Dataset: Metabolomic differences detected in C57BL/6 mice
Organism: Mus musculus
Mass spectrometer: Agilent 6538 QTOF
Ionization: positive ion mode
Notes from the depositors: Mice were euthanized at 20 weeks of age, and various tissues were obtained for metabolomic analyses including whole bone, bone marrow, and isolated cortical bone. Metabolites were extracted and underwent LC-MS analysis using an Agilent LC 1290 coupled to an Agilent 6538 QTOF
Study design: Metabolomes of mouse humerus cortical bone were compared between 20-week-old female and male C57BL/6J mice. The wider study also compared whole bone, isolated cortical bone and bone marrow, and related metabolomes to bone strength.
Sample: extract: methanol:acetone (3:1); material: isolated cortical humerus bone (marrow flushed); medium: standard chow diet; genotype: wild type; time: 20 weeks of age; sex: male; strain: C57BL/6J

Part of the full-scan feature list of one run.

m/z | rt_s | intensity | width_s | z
178.154 | 33 | 1.6e3 | 18 | -
323.039 | 33 | 1.4e3 | 34 | -
203.061 | 34 | 1.5e3 | 29 | -
204.058 | 36 | 2.8e3 | 29 | -
269.985 | 36 | 2.3e3 | 15 | -
191.024 | 36 | 1.9e3 | 38 | -
147.087 | 36 | 1.6e3 | 18 | -
241.039 | 37 | 1.6e3 | 37 | -
175.030 | 38 | 5.3e3 | 39 | -
214.136 | 40 | 8.1e3 | 39 | 1
305.154 | 40 | 3.9e3 | 15 | -
355.141 | 40 | 2.5e3 | 33 | -
204.053 | 40 | 1.9e3 | 11 | -
184.977 | 41 | 7.5e3 | 30 | -
118.120 | 41 | 4.0e3 | 40 | -
188.026 | 41 | 3.2e3 | 39 | -
486.371 | 41 | 1.5e3 | 14 | -
362.924 | 42 | 4.7e3 | 11 | -
231.058 | 42 | 3.2e3 | 5 | -
161.013 | 42 | 3.1e3 | 37 | -
245.095 | 42 | 2.0e3 | 37 | -
295.087 | 44 | 6.2e3 | 39 | -
289.119 | 44 | 2.2e3 | 11 | -
113.105 | 44 | 1.7e3 | 14 | -
227.158 | 44 | 1.6e3 | 40 | -
262.129 | 44 | 1.4e3 | 39 | -
198.125 | 45 | 2.4e3 | 22 | -
192.155 | 47 | 1.7e3 | 41 | -
736.538 | 49 | 6.1e3 | 5 | 1
708.504 | 49 | 4.1e3 | 7 | -
685.423 | 49 | 3.7e3 | 8 | -
708.254 | 49 | 1.5e3 | 5 | -
659.281 | 51 | 5.4e3 | 7 | 1
644.285 | 51 | 1.4e3 | 5 | -
576.326 | 52 | 5.7e3 | 8 | 1
710.384 | 52 | 3.6e3 | 7 | 1
541.437 | 52 | 1.6e3 | 5 | -
288.156 | 52 | 1.4e3 | 7 | -
682.358 | 53 | 7.1e3 | 7 | -
433.251 | 53 | 4.8e3 | 5 | -
332.325 | 55 | 1.1e4 | 5 | -
298.340 | 55 | 1.0e4 | 5 | -
326.373 | 55 | 5.4e3 | 5 | -
588.403 | 55 | 3.3e3 | 4 | -
124.090 | 55 | 1.8e3 | 5 | -
304.292 | 56 | 1.3e4 | 5 | -
823.364 | 60 | 1.3e4 | 10 | 1
599.335 | 60 | 1.1e4 | 5 | -
397.195 | 60 | 1.1e4 | 5 | -
164.139 | 60 | 1.1e4 | 4 | -
389.243 | 60 | 1.0e4 | 5 | -
645.486 | 60 | 1.0e4 | 7 | -
690.504 | 60 | 9.9e3 | 5 | -
448.335 | 60 | 9.8e3 | 5 | -
226.152 | 60 | 9.5e3 | 4 | -
105.068 | 60 | 9.5e3 | 8 | -
508.327 | 60 | 9.3e3 | 8 | -
179.140 | 60 | 9.3e3 | 11 | -
357.255 | 60 | 9.3e3 | 7 | -
528.406 | 60 | 9.0e3 | 5 | -
274.271 | 60 | 8.7e3 | 5 | -
277.210 | 60 | 8.5e3 | 10 | -
295.111 | 60 | 7.9e3 | 10 | -
438.369 | 60 | 7.7e3 | 10 | -
387.188 | 60 | 7.6e3 | 10 | -
166.083 | 60 | 7.6e3 | 8 | -
700.547 | 60 | 7.1e3 | 7 | -
212.140 | 60 | 6.9e3 | 4 | -
813.405 | 60 | 6.8e3 | 12 | -
602.456 | 60 | 6.7e3 | 8 | -
421.225 | 60 | 6.6e3 | 10 | -
384.305 | 60 | 6.6e3 | 11 | -
176.141 | 60 | 6.6e3 | 7 | -
104.058 | 60 | 6.5e3 | 4 | -
660.487 | 60 | 6.4e3 | 15 | -
728.575 | 60 | 6.3e3 | 7 | -
846.432 | 60 | 5.7e3 | 7 | -
403.227 | 60 | 5.6e3 | 7 | -
167.152 | 60 | 5.6e3 | 14 | -
744.573 | 60 | 4.8e3 | 11 | -
112.072 | 62 | 1.3e4 | 7 | -
691.454 | 62 | 1.2e4 | 8 | -
734.529 | 62 | 1.2e4 | 5 | -
340.265 | 62 | 1.1e4 | 5 | -
184.094 | 62 | 1.1e4 | 5 | -
601.466 | 62 | 9.4e3 | 7 | -
746.548 | 62 | 8.8e3 | 5 | -
361.229 | 62 | 8.7e3 | 8 | -
716.543 | 62 | 8.3e3 | 14 | -
409.164 | 62 | 8.2e3 | 12 | -
829.403 | 62 | 7.9e3 | 7 | -
260.179 | 62 | 7.2e3 | 7 | -
699.406 | 62 | 7.1e3 | 10 | -
634.217 | 62 | 6.8e3 | 8 | -
509.284 | 62 | 6.3e3 | 15 | -
134.093 | 63 | 1.3e4 | 7 | -
809.571 | 63 | 1.2e4 | 16 | -
333.144 | 63 | 1.2e4 | 8 | -
760.467 | 63 | 8.4e3 | 7 | -
859.489 | 63 | 8.3e3 | 12 | -
371.159 | 63 | 8.3e3 | 5 | -
505.172 | 63 | 7.3e3 | 7 | -
736.330 | 63 | 6.2e3 | 12 | -
305.130 | 63 | 4.4e3 | 7 | -
810.541 | 64 | 1.1e4 | 11 | -
867.370 | 64 | 1.0e4 | 14 | 1
264.075 | 64 | 9.8e3 | 12 | -
495.146 | 64 | 7.1e3 | 10 | -
172.130 | 64 | 4.4e3 | 33 | -
368.223 | 64 | 3.9e3 | 8 | -
743.425 | 66 | 8.6e3 | 8 | -
314.237 | 66 | 6.0e3 | 14 | -
588.208 | 67 | 1.2e4 | 11 | 1
287.059 | 67 | 8.9e3 | 14 | -
628.336 | 68 | 1.2e4 | 7 | 1
606.217 | 68 | 9.1e3 | 15 | -
730.557 | 68 | 7.6e3 | 15 | -
399.207 | 68 | 4.8e3 | 30 | -
607.228 | 68 | 3.9e3 | 10 | -
555.461 | 68 | 3.4e3 | 12 | -
412.244 | 70 | 4.2e3 | 12 | -
502.276 | 70 | 3.7e3 | 5 | -
476.254 | 70 | 3.2e3 | 12 | -
513.413 | 70 | 2.4e3 | 8 | -
541.445 | 70 | 2.4e3 | 11 | -
817.467 | 71 | 7.7e3 | 12 | -
236.028 | 71 | 4.6e3 | 11 | -
787.450 | 71 | 3.9e3 | 12 | -
403.234 | 74 | 3.6e3 | 7 | -
584.461 | 75 | 8.4e3 | 11 | 1
536.278 | 75 | 7.0e3 | 25 | -
441.148 | 75 | 4.2e3 | 11 | -
463.274 | 75 | 3.3e3 | 12 | -
598.484 | 77 | 1.2e4 | 12 | -
598.340 | 77 | 8.8e3 | 11 | -
375.210 | 77 | 8.1e3 | 19 | -
391.201 | 77 | 6.7e3 | 19 | -
411.227 | 77 | 6.1e3 | 12 | -
128.069 | 77 | 4.9e3 | 12 | -
419.235 | 77 | 4.2e3 | 11 | -
499.147 | 77 | 3.8e3 | 12 | -
612.493 | 77 | 3.4e3 | 8 | -
431.197 | 77 | 3.3e3 | 14 | -
473.056 | 77 | 3.2e3 | 10 | -
311.198 | 78 | 1.0e4 | 19 | -
262.196 | 78 | 8.1e3 | 29 | -
732.542 | 78 | 7.1e3 | 41 | -
570.446 | 78 | 5.5e3 | 7 | -
378.227 | 78 | 5.3e3 | 20 | -
328.223 | 78 | 4.8e3 | 25 | -
599.480 | 78 | 4.8e3 | 14 | -
435.229 | 78 | 4.5e3 | 18 | -
615.224 | 78 | 4.3e3 | 11 | -
253.158 | 78 | 4.3e3 | 16 | -
644.356 | 78 | 4.0e3 | 16 | -
407.196 | 78 | 3.9e3 | 18 | -
601.210 | 78 | 3.8e3 | 12 | -
926.595 | 78 | 3.6e3 | 14 | -
557.439 | 78 | 3.6e3 | 8 | -
609.313 | 78 | 3.6e3 | 12 | -
608.446 | 78 | 3.4e3 | 5 | -
233.151 | 78 | 3.2e3 | 23 | -
425.210 | 78 | 3.1e3 | 11 | -
704.511 | 78 | 2.8e3 | 8 | -
113.031 | 79 | 1.1e4 | 11 | -
220.013 | 79 | 1.1e4 | 22 | -
409.213 | 79 | 9.4e3 | 15 | 1
273.092 | 79 | 7.3e3 | 10 | -
584.469 | 79 | 7.0e3 | 16 | 1
433.215 | 79 | 6.6e3 | 14 | -
640.407 | 79 | 6.3e3 | 7 | -
485.168 | 79 | 4.9e3 | 11 | -
774.582 | 79 | 4.9e3 | 27 | 1
315.137 | 79 | 4.8e3 | 25 | -
302.191 | 79 | 4.4e3 | 20 | -
643.509 | 79 | 4.4e3 | 14 | -
621.538 | 79 | 4.1e3 | 8 | -
180.100 | 79 | 3.9e3 | 11 | -
546.303 | 79 | 3.9e3 | 10 | -
349.176 | 79 | 3.7e3 | 22 | -
629.496 | 79 | 3.5e3 | 11 | -
299.218 | 79 | 3.1e3 | 11 | -
285.124 | 79 | 3.1e3 | 31 | -
451.219 | 79 | 3.0e3 | 5 | -
464.083 | 79 | 2.9e3 | 11 | -
492.310 | 79 | 2.6e3 | 14 | -
153.039 | 79 | 2.5e3 | 8 | -
121.037 | 81 | 8.4e3 | 14 | -
852.590 | 81 | 7.9e3 | 14 | 1
529.262 | 81 | 7.9e3 | 12 | -
672.518 | 81 | 7.5e3 | 10 | 1
238.138 | 81 | 5.5e3 | 14 | -
249.129 | 81 | 5.0e3 | 11 | -
653.339 | 81 | 4.8e3 | 8 | -
475.260 | 81 | 4.1e3 | 11 | -
304.207 | 81 | 3.9e3 | 18 | -
154.082 | 81 | 3.8e3 | 12 | -
251.060 | 81 | 3.6e3 | 22 | -
282.183 | 81 | 3.6e3 | 7 | -
300.175 | 81 | 3.4e3 | 8 | -
601.466 | 81 | 3.2e3 | 10 | -
127.048 | 81 | 3.0e3 | 8 | -
388.962 | 81 | 2.8e3 | 8 | -
337.116 | 82 | 8.4e3 | 11 | -
259.075 | 82 | 5.8e3 | 44 | -
139.047 | 82 | 5.2e3 | 11 | -
218.170 | 82 | 4.7e3 | 5 | -
424.335 | 82 | 4.6e3 | 16 | -
327.071 | 82 | 4.3e3 | 14 | -
511.122 | 82 | 4.1e3 | 14 | -
700.547 | 82 | 3.4e3 | 14 | -
770.590 | 82 | 3.3e3 | 5 | -
374.254 | 82 | 3.2e3 | 11 | -
224.122 | 82 | 3.0e3 | 5 | -
731.563 | 82 | 2.7e3 | 19 | -
317.116 | 82 | 2.5e3 | 16 | -
734.538 | 82 | 2.5e3 | 10 | -
206.035 | 83 | 8.7e3 | 27 | -
474.101 | 83 | 6.4e3 | 18 | -
142.082 | 83 | 5.7e3 | 16 | -
735.321 | 83 | 5.7e3 | 22 | -
313.122 | 83 | 5.6e3 | 14 | -
269.066 | 83 | 5.5e3 | 14 | -
210.109 | 83 | 4.9e3 | 10 | -
297.158 | 83 | 4.4e3 | 14 | -
469.176 | 83 | 4.0e3 | 15 | -
818.611 | 83 | 3.5e3 | 22 | -
680.469 | 83 | 3.1e3 | 14 | -
530.126 | 83 | 2.9e3 | 14 | -
234.028 | 83 | 2.6e3 | 14 | -
627.099 | 83 | 2.0e3 | 8 | -
337.123 | 85 | 9.0e3 | 18 | -
644.488 | 85 | 7.8e3 | 14 | -
178.986 | 85 | 7.6e3 | 10 | -
434.105 | 85 | 5.3e3 | 12 | -
254.000 | 85 | 4.7e3 | 23 | -
508.146 | 85 | 4.0e3 | 12 | -
680.479 | 85 | 3.8e3 | 10 | -
687.537 | 85 | 3.2e3 | 20 | -
307.108 | 85 | 2.9e3 | 20 | -
531.120 | 86 | 1.3e4 | 18 | -
136.045 | 86 | 1.3e4 | 18 | -
370.235 | 86 | 1.3e4 | 18 | 1
303.135 | 86 | 1.1e4 | 20 | 1
458.071 | 86 | 1.1e4 | 15 | -
416.101 | 86 | 9.4e3 | 12 | -
436.086 | 86 | 7.8e3 | 20 | -
162.012 | 86 | 6.4e3 | 22 | -
719.348 | 86 | 4.9e3 | 14 | -
776.568 | 86 | 4.9e3 | 16 | 1
658.496 | 86 | 4.7e3 | 12 | -
705.573 | 86 | 4.5e3 | 22 | -
699.397 | 86 | 4.4e3 | 12 | -
372.252 | 86 | 4.2e3 | 27 | -
361.051 | 86 | 4.0e3 | 7 | -
697.366 | 86 | 3.7e3 | 8 | -
532.130 | 86 | 3.6e3 | 12 | -
158.149 | 86 | 3.4e3 | 15 | -
416.094 | 87 | 8.9e3 | 12 | -
259.108 | 87 | 4.8e3 | 18 | -
132.099 | 87 | 3.7e3 | 46 | -
159.025 | 87 | 3.4e3 | 8 | -
550.244 | 87 | 3.2e3 | 25 | -
517.107 | 87 | 3.0e3 | 11 | -
496.083 | 87 | 2.9e3 | 16 | -
659.272 | 87 | 2.8e3 | 29 | -
456.086 | 87 | 2.7e3 | 10 | -
365.166 | 87 | 2.3e3 | 15 | -
229.101 | 87 | 2.3e3 | 5 | -
553.103 | 89 | 6.7e3 | 14 | -
609.089 | 89 | 6.2e3 | 15 | -
178.991 | 89 | 6.1e3 | 45 | -
343.042 | 89 | 4.5e3 | 14 | -
295.075 | 89 | 4.1e3 | 34 | -
498.014 | 89 | 3.4e3 | 12 | -
292.185 | 89 | 2.8e3 | 7 | -
896.617 | 89 | 2.6e3 | 19 | -
421.196 | 90 | 1.0e4 | 16 | -
854.571 | 90 | 9.4e3 | 27 | 1
591.080 | 90 | 8.5e3 | 15 | -
144.099 | 90 | 5.6e3 | 16 | -
706.108 | 90 | 4.9e3 | 16 | -
738.124 | 90 | 4.1e3 | 8 | -
424.063 | 90 | 2.6e3 | 8 | -
476.057 | 91 | 7.1e3 | 11 | -
555.232 | 91 | 5.8e3 | 19 | -
491.207 | 91 | 5.6e3 | 29 | 1
569.101 | 91 | 5.3e3 | 16 | -
240.176 | 91 | 5.3e3 | 22 | -
857.129 | 91 | 4.9e3 | 11 | -
742.108 | 91 | 4.7e3 | 14 | -
494.063 | 91 | 4.5e3 | 12 | -
743.425 | 91 | 4.3e3 | 20 | -
740.526 | 91 | 3.3e3 | 15 | -
620.082 | 91 | 3.1e3 | 23 | -
420.090 | 91 | 3.1e3 | 31 | -
760.112 | 91 | 3.0e3 | 14 | -
720.123 | 91 | 2.9e3 | 12 | -
741.464 | 91 | 2.8e3 | 7 | -
180.095 | 91 | 2.1e3 | 8 | -
863.492 | 91 | 2.1e3 | 16 | -
628.336 | 93 | 7.6e3 | 18 | -
226.100 | 93 | 7.6e3 | 18 | -
341.113 | 93 | 5.0e3 | 29 | -
401.051 | 93 | 4.7e3 | 15 | -
145.044 | 93 | 4.6e3 | 15 | -
403.031 | 93 | 3.1e3 | 16 | -
508.045 | 93 | 3.0e3 | 15 | -
927.626 | 93 | 2.7e3 | 61 | -
381.060 | 93 | 2.3e3 | 11 | -
414.266 | 94 | 1.1e4 | 19 | -
377.207 | 94 | 9.1e3 | 8 | -
763.376 | 94 | 5.0e3 | 10 | -
354.034 | 94 | 4.5e3 | 23 | -
305.148 | 94 | 4.2e3 | 27 | -
142.119 | 94 | 4.0e3 | 25 | -
101.058 | 94 | 3.5e3 | 19 | -
372.044 | 94 | 3.2e3 | 23 | -
539.092 | 94 | 2.5e3 | 14 | -
393.019 | 94 | 2.4e3 | 11 | -
513.058 | 94 | 2.3e3 | 19 | -
167.026 | 94 | 1.8e3 | 10 | -
707.486 | 96 | 5.0e3 | 8 | -
357.025 | 96 | 2.9e3 | 19 | -
466.228 | 96 | 2.9e3 | 18 | -
146.115 | 96 | 2.8e3 | 14 | -
849.405 | 96 | 2.8e3 | 5 | -
576.033 | 96 | 2.7e3 | 8 | -
195.992 | 96 | 2.6e3 | 12 | -
148.979 | 96 | 2.3e3 | 22 | -
817.457 | 97 | 1.2e4 | 27 | -
861.487 | 97 | 1.1e4 | 22 | 1
532.323 | 97 | 6.3e3 | 20 | -
178.986 | 97 | 5.7e3 | 12 | -
660.478 | 97 | 3.1e3 | 11 | -
505.054 | 97 | 3.1e3 | 15 | -
291.050 | 97 | 2.9e3 | 20 | -
348.163 | 97 | 2.9e3 | 15 | -
552.073 | 97 | 2.6e3 | 16 | -
447.077 | 97 | 2.5e3 | 14 | -
210.144 | 97 | 2.0e3 | 29 | -
284.179 | 97 | 1.9e3 | 8 | -
425.009 | 98 | 4.2e3 | 23 | -
760.572 | 98 | 3.1e3 | 10 | -
820.592 | 98 | 2.5e3 | 22 | -
947.544 | 98 | 2.2e3 | 14 | -
465.222 | 100 | 1.1e4 | 22 | -
469.063 | 100 | 9.2e3 | 19 | -
504.297 | 100 | 4.3e3 | 22 | -
614.069 | 100 | 3.5e3 | 14 | -
239.045 | 100 | 2.0e3 | 7 | -
775.434 | 101 | 7.1e3 | 18 | -
785.490 | 101 | 2.9e3 | 11 | -
470.058 | 101 | 1.9e3 | 12 | -
453.164 | 102 | 4.1e3 | 11 | -
926.625 | 102 | 4.1e3 | 37 | -
246.136 | 102 | 3.0e3 | 42 | -
746.558 | 102 | 2.2e3 | 12 | -
499.046 | 102 | 1.9e3 | 11 | -
735.481 | 102 | 1.6e3 | 8 | -
370.007 | 104 | 3.1e3 | 33 | -
893.436 | 104 | 2.8e3 | 11 | -
704.511 | 104 | 2.4e3 | 14 | -
556.093 | 104 | 2.3e3 | 5 | -
793.562 | 104 | 2.2e3 | 7 | -
807.406 | 104 | 2.1e3 | 8 | -
792.553 | 104 | 1.9e3 | 16 | -
788.085 | 104 | 1.4e3 | 12 | -
348.027 | 105 | 3.9e3 | 19 | -
510.250 | 105 | 3.0e3 | 19 | -
643.068 | 105 | 2.5e3 | 22 | -
898.597 | 106 | 4.6e3 | 31 | 1
402.264 | 106 | 2.0e3 | 14 | -
346.989 | 106 | 1.7e3 | 16 | -
458.287 | 108 | 5.7e3 | 23 | -
611.203 | 108 | 2.0e3 | 11 | -
259.999 | 108 | 1.9e3 | 14 | -
914.618 | 109 | 4.0e3 | 31 | -
548.321 | 109 | 2.7e3 | 14 | -
317.147 | 109 | 2.1e3 | 11 | -
906.515 | 109 | 1.7e3 | 14 | -
453.786 | 111 | 6.3e3 | 19 | -
829.523 | 111 | 2.6e3 | 14 | -
184.977 | 111 | 1.7e3 | 10 | -
575.057 | 111 | 1.4e3 | 14 | -
838.583 | 112 | 1.2e4 | 18 | -
509.252 | 112 | 1.0e4 | 23 | -
581.354 | 112 | 9.9e3 | 22 | -
332.972 | 112 | 4.5e3 | 19 | -
281.057 | 113 | 6.2e3 | 34 | -
114.088 | 113 | 4.6e3 | 25 | -
463.768 | 113 | 3.0e3 | 18 | -
266.062 | 113 | 2.7e3 | 15 | -
937.461 | 113 | 2.5e3 | 15 | -
210.023 | 113 | 2.2e3 | 14 | -
865.615 | 113 | 2.0e3 | 12 | -
663.046 | 113 | 1.7e3 | 11 | -
365.160 | 113 | 1.5e3 | 7 | -
430.259 | 115 | 8.6e3 | 30 | 1
377.024 | 115 | 7.4e3 | 14 | -
